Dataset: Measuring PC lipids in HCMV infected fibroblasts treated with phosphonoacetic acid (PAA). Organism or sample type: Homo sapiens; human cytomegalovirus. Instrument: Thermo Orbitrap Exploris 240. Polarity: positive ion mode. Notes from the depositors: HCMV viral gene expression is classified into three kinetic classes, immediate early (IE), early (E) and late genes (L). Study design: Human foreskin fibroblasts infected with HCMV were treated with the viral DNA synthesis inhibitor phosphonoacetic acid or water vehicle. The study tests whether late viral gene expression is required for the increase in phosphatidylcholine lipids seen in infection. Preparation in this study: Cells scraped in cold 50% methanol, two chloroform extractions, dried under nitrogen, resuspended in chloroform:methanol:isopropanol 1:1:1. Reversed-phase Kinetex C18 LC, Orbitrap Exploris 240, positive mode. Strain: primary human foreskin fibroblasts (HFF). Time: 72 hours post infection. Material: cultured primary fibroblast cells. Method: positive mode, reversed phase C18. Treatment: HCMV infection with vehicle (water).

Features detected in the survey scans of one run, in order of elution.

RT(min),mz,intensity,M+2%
9.43,564.4257,1.8e5,-
9.43,885.7132,1.2e5,-
9.43,804.6841,1.2e5,-
9.45,634.6494,7.1e5,-
9.45,735.7700,3.2e5,-
9.45,753.7799,2.7e5,-
9.45,668.6185,1.8e5,-
9.45,739.7636,1.6e5,-
9.46,759.5733,9.0e4,-
9.46,236.1726,8.3e4,-
9.48,367.3360,2.1e5,-
9.50,684.6285,1.3e5,-
9.50,834.5230,9.6e4,-
9.50,737.7494,8.4e4,-
9.50,625.2363,7.0e4,-
9.51,664.6598,4.8e5,-
9.51,765.7808,1.8e5,-
9.51,679.6796,1.1e5,-
9.51,846.6937,8.2e4,-
9.51,853.6874,8.1e4,-
9.53,981.2789,4.0e5,-
9.53,980.2777,3.9e5,-
9.53,665.6634,3.4e5,-
9.53,646.6498,2.1e5,-
9.53,923.7294,1.7e5,-
9.53,686.6410,1.3e5,-
9.53,624.8471,7.3e4,-
9.53,900.6702,6.6e4,-
9.54,694.6341,1.6e5,-
9.54,895.6963,1.0e5,-
9.54,221.1172,8.7e4,-
9.54,840.6836,7.8e4,-
9.54,547.4185,6.6e4,-
9.54,850.6102,6.6e4,-
9.56,830.6993,3.3e5,25
9.58,856.7148,2.1e5,-
9.58,424.8970,1.2e5,-
9.58,668.6939,8.8e4,-
9.58,846.6213,8.4e4,-
9.58,682.4866,8.1e4,-
9.58,720.5543,7.8e4,-
9.58,808.5833,6.5e4,-
9.58,562.4017,6.5e4,-
9.58,369.3516,6.5e4,-
9.59,707.4908,1.1e5,-
9.59,485.4677,7.7e4,-
9.61,647.4584,4.2e5,-
9.61,394.3467,7.9e4,-
9.61,703.5750,7.4e4,-
9.62,660.6141,1.8e5,-
9.62,835.2395,1.3e5,-
9.62,1058.8360,1.1e5,-
9.62,810.5993,7.6e4,-
9.64,279.0934,2.2e5,-
9.64,874.7165,1.6e5,-
9.64,880.7144,1.4e5,-
9.64,872.6506,1.0e5,-
9.64,577.4209,7.7e4,-
9.66,858.6938,3.0e5,-
9.66,492.8838,8.6e4,-
9.67,880.6771,1.4e5,-
9.67,949.7451,1.1e5,-
9.67,733.5566,9.8e4,-
9.67,1056.6836,8.4e4,-
9.69,922.7251,3.0e5,-
9.69,857.7187,1.4e5,-
9.71,762.2183,8.3e4,-
9.72,550.4100,9.4e4,-
9.72,906.7308,8.6e4,-
9.72,896.6355,7.0e4,-
9.72,792.5672,6.8e4,-
9.74,751.7652,1.8e5,-
9.74,722.7130,1.2e5,-
9.74,482.4048,8.3e4,-
9.74,744.5533,7.4e4,-
9.75,660.6652,4.1e5,-
9.75,779.7961,4.0e5,-
9.75,700.6575,2.7e5,32
9.75,765.7807,2.3e5,-
9.75,737.7499,1.9e5,-
9.75,948.7411,1.4e5,-
9.75,813.5453,8.4e4,-
9.75,626.2819,7.3e4,-
9.77,753.5681,1.1e5,-
9.77,624.8468,7.9e4,-
9.77,640.6629,7.6e4,-
9.77,759.5730,7.2e4,-
9.79,206.1903,8.5e4,-
9.79,356.9091,6.8e4,-
9.79,512.4154,6.5e4,-
9.82,924.7405,2.0e5,-
9.82,341.3051,8.5e4,-
9.82,850.6107,7.4e4,-
9.83,1054.2966,3.7e5,109
9.83,698.6287,8.3e4,-
9.83,882.7287,7.8e4,-
9.85,670.6345,4.4e5,-
9.85,712.6812,4.3e5,-
9.85,635.5968,4.2e5,-
9.85,754.7284,3.8e5,-
